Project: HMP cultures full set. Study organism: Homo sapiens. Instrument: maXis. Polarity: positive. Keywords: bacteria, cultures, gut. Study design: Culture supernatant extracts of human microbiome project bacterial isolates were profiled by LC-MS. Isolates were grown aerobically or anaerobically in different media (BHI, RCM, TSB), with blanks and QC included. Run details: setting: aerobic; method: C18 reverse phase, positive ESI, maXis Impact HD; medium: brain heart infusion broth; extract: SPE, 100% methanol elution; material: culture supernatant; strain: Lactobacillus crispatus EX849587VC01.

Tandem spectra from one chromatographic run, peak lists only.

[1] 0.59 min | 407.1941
BEGIN PEAKS
86.098(0.050);
129.103(0.049);
130.049(0.055);
136.080(0.088);
137.080(0.050);
147.078(0.295);
187.109(0.046);
215.139(0.055);
221.095(0.065);
233.132(0.137);
244.130(1.000);
245.139(0.087);
261.123(0.043);
262.097(0.046);
262.125(0.044);
280.145(0.042);
292.112(0.098);
407.191(0.400)
END PEAKS

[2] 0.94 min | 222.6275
BEGIN PEAKS
82.061(0.103);
84.043(0.619);
86.093(0.112);
94.013(0.126);
101.110(0.152);
102.054(0.152);
111.956(0.108);
115.092(0.170);
126.095(0.103);
128.107(0.108);
130.050(1.000);
145.094(0.161);
149.023(0.525);
171.122(0.148);
173.127(0.493);
174.135(0.103);
191.112(0.144);
200.999(0.103)
END PEAKS

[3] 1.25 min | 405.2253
BEGIN PEAKS
86.092(0.119);
98.077(0.091);
116.068(0.168);
125.109(0.098);
155.088(0.140);
159.079(0.238);
165.067(0.094);
195.077(0.168);
211.177(0.115);
225.043(0.115);
246.159(0.108);
294.150(0.094);
306.116(0.133);
325.036(0.133);
336.708(0.098);
344.130(0.115);
394.190(0.189);
405.227(1.000)
END PEAKS

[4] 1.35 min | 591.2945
BEGIN PEAKS
110.072(0.226);
178.114(0.059);
178.132(0.120);
181.138(0.067);
189.090(0.062);
223.156(0.322);
235.097(0.070);
240.134(0.070);
332.146(0.498);
344.173(0.068);
361.198(0.123);
367.192(0.061);
379.210(0.079);
424.719(0.061);
425.734(0.068);
474.251(0.094);
517.781(0.067);
591.294(1.000)
END PEAKS

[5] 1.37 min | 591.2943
BEGIN PEAKS
110.070(0.268);
111.070(0.059);
129.101(0.113);
178.134(0.135);
222.127(0.075);
223.158(0.254);
240.142(0.066);
251.150(0.117);
332.148(0.410);
333.144(0.088);
361.197(0.065);
425.729(0.074);
433.238(0.063);
517.773(0.092);
518.276(0.059);
518.771(0.060);
582.287(0.096);
591.293(1.000)
END PEAKS

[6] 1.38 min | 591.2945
BEGIN PEAKS
84.083(0.119);
102.057(0.055);
110.072(0.332);
129.104(0.076);
178.138(0.115);
185.094(0.068);
223.155(0.231);
251.151(0.183);
332.146(0.402);
333.148(0.151);
344.173(0.069);
379.204(0.059);
424.712(0.083);
474.755(0.080);
517.768(0.125);
582.286(0.087);
582.783(0.056);
591.295(1.000)
END PEAKS

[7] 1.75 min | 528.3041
BEGIN PEAKS
84.085(0.192);
127.094(0.199);
129.100(0.226);
183.152(0.710);
199.109(0.237);
211.146(0.376);
217.119(1.000);
240.131(0.214);
284.196(0.192);
294.186(0.165);
312.189(0.703);
313.193(0.207);
318.132(0.207);
355.201(0.203);
375.194(0.154);
431.264(0.177);
519.563(0.154);
528.310(0.944)
END PEAKS

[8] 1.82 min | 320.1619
BEGIN PEAKS
120.081(0.472);
127.087(0.168);
129.099(0.122);
130.088(0.106);
139.080(0.139);
155.083(1.000);
171.097(0.341);
173.093(0.166);
177.102(0.127);
188.072(0.153);
199.116(0.141);
217.134(0.216);
223.105(0.117);
224.110(0.177);
244.166(0.492);
286.165(0.765);
300.170(0.484);
320.162(0.796)
END PEAKS

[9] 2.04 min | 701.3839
BEGIN PEAKS
155.079(0.023);
227.142(0.023);
249.122(1.000);
250.122(0.142);
265.082(0.033);
298.112(0.023);
475.260(0.102)
END PEAKS

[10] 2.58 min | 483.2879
BEGIN PEAKS
84.044(0.046);
86.096(0.139);
98.061(0.036);
126.056(0.067);
183.150(0.200);
195.113(0.047);
211.145(0.178);
215.139(1.000);
216.142(0.091);
294.180(0.052);
308.198(0.068);
312.193(0.046);
316.188(0.062);
367.217(0.041);
409.246(0.054);
417.738(0.061);
418.243(0.046);
421.279(0.036)
END PEAKS

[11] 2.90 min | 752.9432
BEGIN PEAKS
86.095(0.046);
126.055(0.048);
169.136(0.065);
183.150(0.126);
197.125(0.048);
211.144(0.094);
230.115(0.041);
263.140(0.360);
264.142(0.053);
294.179(0.043);
308.202(0.054);
360.194(1.000);
361.196(0.231);
362.200(0.045);
391.237(0.037);
459.272(0.041);
523.830(0.035);
751.441(0.059)
END PEAKS

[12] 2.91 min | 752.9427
BEGIN PEAKS
86.096(0.047);
126.055(0.048);
183.150(0.092);
195.113(0.034);
197.128(0.041);
211.146(0.101);
229.157(0.034);
234.130(0.046);
263.141(0.410);
264.145(0.077);
308.200(0.045);
360.193(1.000);
361.196(0.197);
377.182(0.033);
391.234(0.038);
409.242(0.045);
459.264(0.038);
751.434(0.054)
END PEAKS

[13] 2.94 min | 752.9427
BEGIN PEAKS
126.061(0.059);
167.117(0.054);
183.150(0.120);
197.125(0.064);
211.147(0.054);
263.138(0.388);
264.143(0.060);
294.184(0.049);
308.197(0.046);
312.194(0.051);
360.192(1.000);
360.239(0.064);
361.198(0.220);
362.199(0.066);
459.265(0.069);
524.319(0.047);
537.302(0.071);
751.433(0.058)
END PEAKS

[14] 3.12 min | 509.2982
BEGIN PEAKS
86.101(0.112);
99.979(0.131);
116.070(0.228);
156.100(0.097);
160.050(0.187);
167.068(0.127);
182.087(0.131);
185.007(0.108);
281.152(1.000);
282.155(0.377);
291.108(0.119);
323.146(0.108);
383.160(0.134);
394.234(0.216);
397.288(0.127);
414.063(0.112);
489.227(0.112);
507.290(0.123)
END PEAKS

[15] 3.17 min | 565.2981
BEGIN PEAKS
193.099(0.678);
194.108(0.056);
198.128(0.059);
213.089(0.135);
221.092(0.304);
226.121(0.108);
230.113(1.000);
231.123(0.062);
232.118(0.051);
318.146(0.069);
339.203(0.051);
405.141(0.050);
445.182(0.071);
446.209(0.162);
468.252(0.075);
498.506(0.056);
559.259(0.071);
559.300(0.083)
END PEAKS

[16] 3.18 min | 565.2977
BEGIN PEAKS
86.094(0.065);
101.062(0.057);
115.086(0.085);
193.100(0.439);
194.098(0.053);
213.087(0.093);
221.091(0.216);
226.123(0.109);
229.155(0.072);
230.114(1.000);
231.116(0.095);
263.113(0.056);
356.220(0.059);
439.689(0.053);
446.204(0.154);
468.250(0.134);
544.254(0.051);
559.283(0.135)
END PEAKS

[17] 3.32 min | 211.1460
BEGIN PEAKS
84.960(0.074);
86.096(0.084);
113.074(0.088);
114.067(0.035);
114.091(0.103);
125.989(0.062);
137.993(0.041);
149.133(0.043);
168.131(0.037);
170.965(0.039);
183.150(0.099);
192.140(0.049);
211.144(1.000)
END PEAKS

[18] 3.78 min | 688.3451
BEGIN PEAKS
183.152(0.383);
211.144(0.867);
227.106(0.117);
250.058(0.375);
250.084(0.125);
268.075(1.000);
311.067(0.137);
326.206(0.750);
335.153(0.941);
336.149(0.184);
337.911(0.113);
363.147(0.340);
364.138(0.160);
374.910(0.137);
384.194(0.117);
394.053(0.113);
460.196(0.285);
573.282(0.121)
END PEAKS

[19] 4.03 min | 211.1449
BEGIN PEAKS
86.095(0.170);
98.060(0.094);
111.046(0.054);
122.099(0.080);
138.136(0.091);
150.957(0.062);
165.004(0.087);
181.006(0.123);
183.150(0.199);
184.148(0.156);
211.147(1.000)
END PEAKS

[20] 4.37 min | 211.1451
BEGIN PEAKS
86.091(0.061);
87.098(0.091);
114.095(0.112);
131.931(0.082);
138.129(0.088);
174.883(0.067);
183.115(0.058);
183.153(0.185);
184.146(0.061);
193.993(0.109);
211.142(1.000)
END PEAKS

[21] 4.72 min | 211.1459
BEGIN PEAKS
85.061(0.117);
98.042(0.090);
127.021(0.105);
151.089(0.094);
155.159(0.083);
166.123(0.060);
169.079(0.128);
172.057(0.053);
183.147(0.188);
204.952(0.090);
211.145(1.000)
END PEAKS

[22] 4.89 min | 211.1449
BEGIN PEAKS
86.094(0.095);
98.058(0.206);
110.060(0.126);
125.135(0.095);
138.123(0.088);
148.107(0.046);
153.100(0.115);
154.967(0.080);
168.138(0.065);
170.964(0.076);
183.146(0.195);
188.024(0.080);
188.935(0.126);
211.143(1.000)
END PEAKS

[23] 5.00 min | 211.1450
BEGIN PEAKS
86.098(0.170);
94.982(0.060);
125.984(0.042);
132.897(0.037);
140.988(0.046);
168.907(0.023);
170.974(0.079);
183.156(0.050);
184.145(0.058);
185.170(0.060);
200.047(0.106);
211.142(1.000)
END PEAKS

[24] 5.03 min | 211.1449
BEGIN PEAKS
86.097(0.578);
98.053(0.156);
100.075(0.055);
117.994(0.146);
125.074(0.065);
129.935(0.136);
138.103(0.141);
154.077(0.372);
179.047(0.095);
193.096(0.111);
206.976(0.065);
211.147(1.000)
END PEAKS

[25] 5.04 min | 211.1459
BEGIN PEAKS
86.070(0.062);
86.094(0.130);
87.100(0.053);
109.098(0.068);
114.092(0.168);
137.068(0.047);
151.074(0.071);
153.013(0.099);
166.124(0.071);
183.145(0.109);
209.018(0.078);
211.145(1.000)
END PEAKS

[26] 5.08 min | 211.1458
BEGIN PEAKS
86.093(0.191);
95.082(0.151);
98.062(0.084);
98.986(0.087);
99.066(0.070);
114.095(0.060);
125.989(0.057);
138.130(0.087);
141.103(0.094);
154.081(0.064);
155.158(0.087);
183.144(0.134);
185.169(0.067);
211.143(1.000)
END PEAKS

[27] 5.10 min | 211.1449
BEGIN PEAKS
81.057(0.101);
84.962(0.078);
86.095(0.120);
98.062(0.198);
111.013(0.051);
118.922(0.115);
127.075(0.120);
153.072(0.115);
154.046(0.074);
155.076(0.051);
168.910(0.069);
211.147(1.000)
END PEAKS

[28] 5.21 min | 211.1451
BEGIN PEAKS
81.034(0.045);
85.065(0.049);
86.098(0.090);
87.099(0.069);
98.032(0.052);
98.061(0.159);
110.105(0.045);
111.057(0.067);
114.091(0.069);
136.009(0.054);
138.111(0.045);
138.122(0.043);
153.137(0.052);
156.159(0.045);
164.983(0.077);
183.145(0.124);
192.107(0.043);
211.142(1.000)
END PEAKS

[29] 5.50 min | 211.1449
BEGIN PEAKS
86.097(0.128);
123.117(0.149);
138.129(0.067);
149.939(0.055);
154.075(0.046);
155.088(0.061);
157.076(0.043);
160.955(0.107);
167.152(0.064);
175.080(0.061);
192.890(0.064);
194.119(0.104);
211.148(1.000)
END PEAKS

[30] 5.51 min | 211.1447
BEGIN PEAKS
86.061(0.078);
86.095(0.332);
98.061(0.112);
169.092(0.131);
173.123(0.116);
182.142(0.093);
185.155(0.071);
211.147(1.000)
END PEAKS
